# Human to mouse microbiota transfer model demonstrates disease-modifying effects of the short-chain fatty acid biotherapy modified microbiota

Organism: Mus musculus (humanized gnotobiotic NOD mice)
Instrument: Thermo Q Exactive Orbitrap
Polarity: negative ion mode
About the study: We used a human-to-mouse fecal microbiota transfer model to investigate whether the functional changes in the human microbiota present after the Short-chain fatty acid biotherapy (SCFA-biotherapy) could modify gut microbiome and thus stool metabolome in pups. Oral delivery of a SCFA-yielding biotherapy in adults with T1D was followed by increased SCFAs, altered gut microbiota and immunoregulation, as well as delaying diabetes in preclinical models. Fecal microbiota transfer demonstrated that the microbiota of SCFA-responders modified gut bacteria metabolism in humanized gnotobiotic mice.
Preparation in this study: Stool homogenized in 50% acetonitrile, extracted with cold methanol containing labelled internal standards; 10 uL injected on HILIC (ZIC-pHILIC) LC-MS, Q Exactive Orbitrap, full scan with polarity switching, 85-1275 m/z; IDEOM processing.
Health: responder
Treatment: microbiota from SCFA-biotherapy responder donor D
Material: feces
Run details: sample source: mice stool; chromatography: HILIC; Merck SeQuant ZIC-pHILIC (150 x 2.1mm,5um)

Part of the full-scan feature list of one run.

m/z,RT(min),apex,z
425.2503,4.27,4.7e6,-
471.3473,4.27,3.7e6,-
290.1359,4.28,3.3e7,-
282.1383,4.30,4.7e7,-
279.1740,4.30,3.7e6,-
424.2466,4.31,1.8e7,-
649.3453,4.31,5.4e6,-
316.6327,4.31,5.0e6,-
295.6572,4.31,4.5e6,-
457.3682,4.33,2.2e7,1
313.1080,4.33,4.3e6,-
282.6398,4.34,1.7e7,-
279.1915,4.34,4.7e6,-
280.2630,4.34,4.3e6,-
291.1422,4.34,4.2e6,-
393.2275,4.34,4.0e6,-
440.2677,4.34,3.7e6,-
187.0885,4.36,3.8e6,-
297.1131,4.39,6.0e6,-
289.1281,4.40,1.6e7,-
593.3337,4.42,5.0e6,-
296.1635,4.46,1.6e7,2
290.6374,4.46,1.1e7,-
499.3064,4.46,6.8e6,-
591.3180,4.46,6.2e6,1
473.3630,4.48,1.6e7,-
295.1556,4.49,1.3e7,-
289.6299,4.49,6.2e6,-
405.2651,4.57,6.4e6,1
251.0560,4.57,6.3e6,-
267.1336,4.57,4.8e6,-
487.3423,4.58,2.7e7,1
182.0458,4.58,4.3e6,-
410.2284,4.58,4.2e6,-
514.2838,4.60,7.4e7,1
489.3568,4.60,9.0e6,-
503.3365,4.60,6.3e6,-
391.2854,4.62,3.2e7,1
501.3221,4.62,1.9e7,1
474.3662,4.62,5.9e6,1
229.1554,4.62,4.4e6,-
517.3175,4.63,4.5e6,-
239.0564,4.65,3.5e6,-
367.2123,4.65,3.3e6,1
411.2382,4.66,4.6e6,1
343.2124,4.68,5.6e7,1
249.1497,4.68,2.3e7,2
164.1130,4.68,2.0e7,2
327.2172,4.68,1.1e7,1
637.3090,4.68,1.1e7,1
427.2337,4.68,7.6e6,-
409.2229,4.68,6.9e6,-
163.1052,4.68,5.0e6,-
341.1964,4.68,4.6e6,-
227.1289,4.68,4.4e6,-
301.2021,4.68,4.3e6,-
619.2980,4.68,4.2e6,1
347.2442,4.68,4.1e6,-
373.2589,4.68,4.0e6,-
225.1134,4.68,4.0e6,-
263.1299,4.68,3.6e6,-
234.1094,4.68,3.5e6,2
263.6286,4.68,3.5e6,-
211.1341,4.68,3.4e6,-
383.2077,4.68,3.2e6,-
285.2069,4.68,3.2e6,-
283.1462,4.69,3.1e8,2
567.2994,4.69,4.4e7,1
196.0939,4.69,2.3e7,2
329.2332,4.69,1.9e7,1
295.6091,4.69,1.9e7,2
250.1576,4.69,1.7e7,2
291.1441,4.69,1.6e7,2
257.1480,4.69,1.5e7,2
393.1950,4.69,1.2e7,1
210.1260,4.69,8.0e6,2
195.0856,4.69,8.0e6,2
288.6195,4.69,7.3e6,-
204.0914,4.69,6.3e6,2
300.1405,4.69,5.5e6,2
543.2443,4.69,5.3e6,-
194.0782,4.69,5.0e6,2
186.0809,4.69,4.9e6,-
402.1958,4.69,4.3e6,-
547.2761,4.69,3.8e6,-
409.1910,4.69,3.8e6,-
387.2382,4.69,3.5e6,-
385.2230,4.69,3.5e6,-
293.1334,4.69,3.4e6,-
257.1763,4.69,3.3e6,-
373.1681,4.69,3.3e6,-
421.2598,4.69,3.2e6,-
255.1603,4.69,3.2e6,-
200.5943,4.69,3.2e6,-
172.1107,4.71,1.1e7,2
235.1177,4.71,6.3e6,2
273.1351,4.71,5.5e6,-
150.0974,4.71,3.6e6,-
389.1635,4.71,3.3e6,-
391.1798,4.71,3.2e6,-
407.2800,4.84,2.7e8,1
275.1139,4.84,8.7e6,-
243.1713,4.84,7.7e6,-
239.1293,4.84,4.4e6,-
267.1602,4.84,4.2e6,-
272.0930,4.84,3.5e6,-
465.3235,4.84,3.1e6,-
343.2125,4.86,8.2e7,1
295.6092,4.86,4.6e7,2
345.2286,4.86,2.8e7,1
171.1026,4.86,1.6e7,-
305.1248,4.86,1.6e7,2
530.2796,4.86,1.3e7,1
637.3089,4.86,1.2e7,1
196.0939,4.86,1.2e7,2
238.1083,4.86,8.8e6,-
273.1708,4.86,7.6e6,1
242.1073,4.86,7.2e6,2
379.2123,4.86,7.1e6,-
427.2345,4.86,6.9e6,1
150.0974,4.86,6.8e6,-
347.2448,4.86,5.7e6,-
257.1762,4.86,5.1e6,-
547.2775,4.86,4.3e6,1
324.1571,4.86,4.0e6,1
281.1397,4.86,3.9e6,-
128.0843,4.86,3.6e6,-
317.1969,4.86,3.6e6,-
315.1812,4.86,3.4e6,-
357.1916,4.86,3.4e6,-
296.6172,4.87,1.3e8,2
172.1107,4.87,1.7e7,2
297.6165,4.87,1.5e7,2
359.2072,4.87,1.2e7,1
349.1408,4.87,8.4e6,1
194.0781,4.87,8.2e6,2
203.1289,4.87,6.9e6,1
229.1558,4.87,6.7e6,-
258.1551,4.87,6.6e6,2
225.1135,4.87,6.6e6,-
423.2750,4.87,5.9e6,1
273.1350,4.87,5.7e6,2
389.1636,4.87,5.2e6,-
301.2021,4.87,5.0e6,-
450.2238,4.87,4.2e6,1
255.1602,4.87,4.1e6,-
271.1552,4.87,4.0e6,-
224.6089,4.87,3.9e6,-
319.0737,4.87,3.6e6,2
298.1417,4.87,3.5e6,-
540.2560,4.87,3.4e6,1
487.2363,4.87,3.3e6,1
232.1139,4.87,3.3e6,-
243.1146,4.89,1.4e7,2
594.2410,4.90,1.1e7,1
361.2232,4.92,9.6e6,1
295.1302,4.92,7.1e6,-
353.1723,4.92,3.4e6,-
381.2281,4.93,6.4e6,1
251.0562,4.98,9.7e6,1
257.1386,4.98,6.0e6,1
182.0459,5.04,8.0e6,-
236.0564,5.05,5.3e6,-
285.1707,5.16,4.5e7,1
229.1445,5.27,5.3e6,-
407.2799,5.92,4.2e7,1
251.0561,5.92,1.3e7,1
182.0458,5.93,1.5e7,1
343.2125,5.93,7.3e6,1
112.9855,5.93,3.5e6,-
269.0456,5.95,6.8e7,1
253.0702,5.96,3.2e6,-
227.1289,5.98,1.0e7,1
295.6091,5.98,5.1e6,2
295.1297,5.98,4.2e6,1
296.6171,5.99,7.9e6,-
239.0562,5.99,6.0e6,1
257.1389,5.99,5.8e6,1
256.0648,5.99,4.6e6,-
236.0563,5.99,4.3e6,1
381.2278,5.99,4.0e6,1
323.0768,5.99,3.7e6,-
237.0405,5.99,3.3e6,1
131.0712,6.01,4.1e6,-
253.0505,6.02,3.3e7,1
269.0665,6.02,2.2e7,1
101.0607,6.02,7.8e6,-
125.0355,6.40,5.1e6,-
87.0450,6.66,5.1e6,-
87.0450,7.40,7.9e6,-
270.0489,7.49,5.7e6,-
323.1246,7.50,4.0e6,2
179.0348,7.56,8.2e6,1
283.1462,7.58,1.4e8,2
567.2992,7.58,1.7e7,1
237.0405,7.58,6.9e6,1
249.1496,7.58,6.3e6,-
296.1635,7.58,3.2e6,-
305.1247,7.59,9.5e7,2
291.1442,7.59,9.8e6,2
451.3286,7.59,7.9e6,1
304.1163,7.59,7.9e6,-
288.6196,7.59,7.6e6,-
513.3288,7.59,6.7e6,-
255.0181,7.59,5.7e6,-
409.2858,7.59,5.3e6,-
739.4975,7.59,3.9e6,-
277.1223,7.59,3.9e6,-
237.1243,7.59,3.6e6,-
677.4962,7.59,3.2e6,1
253.0506,7.61,6.5e7,1
487.3422,7.61,1.1e7,1
225.1608,7.61,9.1e6,1
330.1060,7.61,8.1e6,-
235.1179,7.61,3.7e6,-
317.1386,7.61,3.5e6,-
295.1301,7.61,3.2e6,-
295.6092,7.62,1.2e8,2
264.0876,7.62,1.2e7,-
242.1066,7.62,1.2e7,-
304.0686,7.62,8.7e6,2
116.0716,7.62,5.7e6,-
215.0487,7.62,5.4e6,-
265.1446,7.62,4.4e6,-
263.0701,7.62,4.2e6,-
294.6013,7.62,3.8e6,-
592.2251,7.62,3.7e6,-
423.6454,7.62,3.5e6,-
201.0406,7.62,3.3e6,-
296.6169,7.64,1.0e9,2
297.6164,7.64,1.2e8,2
232.0284,7.64,1.2e8,1
315.1238,7.64,6.8e7,1
243.1146,7.64,3.3e7,1
594.2407,7.64,3.2e7,-
319.0743,7.64,1.4e7,2
288.0881,7.64,9.4e6,-
258.1551,7.64,9.0e6,-
272.0601,7.64,8.5e6,-
393.0815,7.64,6.0e6,-
225.0769,7.64,4.7e6,-
204.0334,7.64,4.7e6,-
543.2444,7.64,4.3e6,2
194.0781,7.64,3.9e6,-
596.2393,7.64,3.9e6,-
348.1088,7.64,3.8e6,-
269.0666,7.65,1.8e8,1
438.2622,7.65,5.1e7,1
329.1029,7.65,4.0e7,-
239.0561,7.65,3.7e7,1
452.2781,7.65,3.1e7,1
514.2839,7.65,3.0e7,1
303.1233,7.65,2.0e7,1
424.2471,7.65,1.5e7,1
282.1381,7.65,1.3e7,2
251.0561,7.65,1.0e7,-
391.2854,7.65,9.5e6,-
290.1361,7.65,9.4e6,2
310.0928,7.65,9.3e6,-
113.0356,7.65,9.1e6,-
268.0824,7.65,7.5e6,-
501.3216,7.65,7.2e6,1
270.0974,7.65,5.7e6,-
231.1349,7.65,5.3e6,-
221.0455,7.65,4.8e6,-
227.1041,7.65,4.7e6,-
517.3164,7.65,4.5e6,-
325.0932,7.65,4.3e6,-
392.2883,7.65,4.3e6,-
639.1563,7.65,4.3e6,-
395.0979,7.65,4.2e6,-
222.0894,7.65,3.9e6,-
161.0819,7.65,3.8e6,-
229.1555,7.65,3.8e6,-
234.0771,7.65,3.7e6,-
353.1720,7.65,3.7e6,-
248.0572,7.65,3.7e6,-
304.6166,7.65,3.6e6,-
343.0822,7.65,3.5e6,-
244.0826,7.65,3.3e6,-
180.0667,7.65,3.2e6,-
343.1025,7.65,3.2e6,-
418.1630,7.65,3.2e6,-
125.0356,7.67,1.6e8,1
407.2799,7.67,1.2e8,1
241.0829,7.67,5.9e7,1
121.0407,7.67,5.5e7,1
117.0556,7.67,4.0e7,1
101.0607,7.67,3.9e7,-
149.0277,7.67,2.5e7,-
271.0826,7.67,2.2e7,1
343.2127,7.67,1.9e7,1
201.1243,7.67,1.8e7,1
441.1461,7.67,1.5e7,1
530.2794,7.67,1.3e7,1
158.0822,7.67,1.2e7,-
381.2279,7.67,1.2e7,1
361.2229,7.67,9.2e6,-
250.1575,7.67,8.5e6,2
487.2370,7.67,8.2e6,-
345.2281,7.67,8.2e6,-
359.2071,7.67,8.2e6,-
423.2752,7.67,7.8e6,1
224.0929,7.67,7.6e6,-
307.0708,7.67,7.5e6,-
223.0613,7.67,7.4e6,-
637.3083,7.67,7.4e6,1
311.1038,7.67,7.3e6,1
256.1190,7.67,7.3e6,-
253.0708,7.67,7.3e6,-
294.0984,7.67,7.0e6,-
252.0875,7.67,6.9e6,-
289.1286,7.67,6.9e6,-
113.0243,7.67,6.3e6,-
198.0772,7.67,6.3e6,-
329.1340,7.67,6.0e6,-
347.1350,7.67,6.0e6,-
181.0505,7.67,6.0e6,-
238.1085,7.67,5.6e6,-
131.0713,7.67,5.3e6,-
236.0566,7.67,5.1e6,-
210.0772,7.67,5.1e6,-
256.0649,7.67,5.0e6,-
238.0724,7.67,4.7e6,-
413.1139,7.67,4.6e6,-
189.0768,7.67,4.4e6,-
196.0938,7.67,4.2e6,-
475.1288,7.67,4.2e6,-
254.1030,7.67,4.2e6,-
325.1408,7.67,4.1e6,-
257.1382,7.67,4.0e6,-
210.1262,7.67,3.9e6,-
225.0406,7.67,3.9e6,-
240.0876,7.67,3.9e6,-
379.2124,7.67,3.8e6,-
293.1504,7.67,3.8e6,-
295.0821,7.67,3.5e6,-
349.2013,7.67,3.5e6,-
250.0722,7.67,3.3e6,-
167.0713,7.67,3.2e6,-
285.1707,7.68,8.2e7,1
227.1289,7.68,5.9e7,1
195.0661,7.68,2.2e7,1
103.0400,7.68,1.2e7,-
282.0618,7.68,1.2e7,-
243.6166,7.68,1.0e7,2
267.0509,7.68,1.0e7,-
287.0772,7.68,9.6e6,-
121.0294,7.68,9.6e6,-
257.0670,7.68,9.1e6,-
172.1105,7.68,8.9e6,-
194.0491,7.68,7.3e6,-
427.1304,7.68,7.2e6,-
178.0408,7.68,6.3e6,-
273.1349,7.68,5.9e6,2
323.0765,7.68,5.5e6,-
324.1086,7.68,5.0e6,-
211.0611,7.68,5.0e6,-
245.0672,7.68,4.8e6,-
359.1129,7.68,4.6e6,-
257.1480,7.68,4.6e6,-
280.0591,7.68,4.4e6,-
188.0352,7.68,4.1e6,-
151.0400,7.68,3.9e6,-
263.1290,7.68,3.9e6,-
124.0401,7.68,3.9e6,-
210.0407,7.68,3.4e6,-
220.0616,7.70,1.1e7,-
284.1257,7.70,1.1e7,-
187.0612,7.70,7.6e6,-
199.0611,7.70,6.3e6,-
189.0403,7.70,6.2e6,-
166.0508,7.70,6.0e6,-
241.0716,7.70,4.9e6,-
273.0625,7.70,4.8e6,-
217.0717,7.70,4.4e6,-
222.0772,7.70,3.5e6,-
260.1141,7.70,3.5e6,-
87.0450,7.71,1.6e8,1
185.0454,7.71,3.1e7,1
184.0614,7.71,1.7e7,-
229.0717,7.71,1.6e7,1
172.0615,7.71,6.8e6,-
179.0019,7.71,5.0e6,-
231.0510,7.71,3.9e6,-
213.0769,7.71,3.8e6,-
138.0560,7.71,3.7e6,-
196.0614,7.73,1.8e7,1
285.0405,7.73,7.7e6,-
203.0560,7.73,6.5e6,-
198.0407,7.73,6.3e6,-
253.1306,7.73,5.4e6,-
233.0668,7.73,3.5e6,-
114.0559,7.74,4.5e6,-
197.0454,7.77,6.9e6,-
193.0504,7.79,6.5e6,-
156.0666,7.79,5.3e6,-
180.0335,7.83,8.0e6,-
228.0876,7.83,4.8e6,-
205.0715,7.83,4.7e6,-
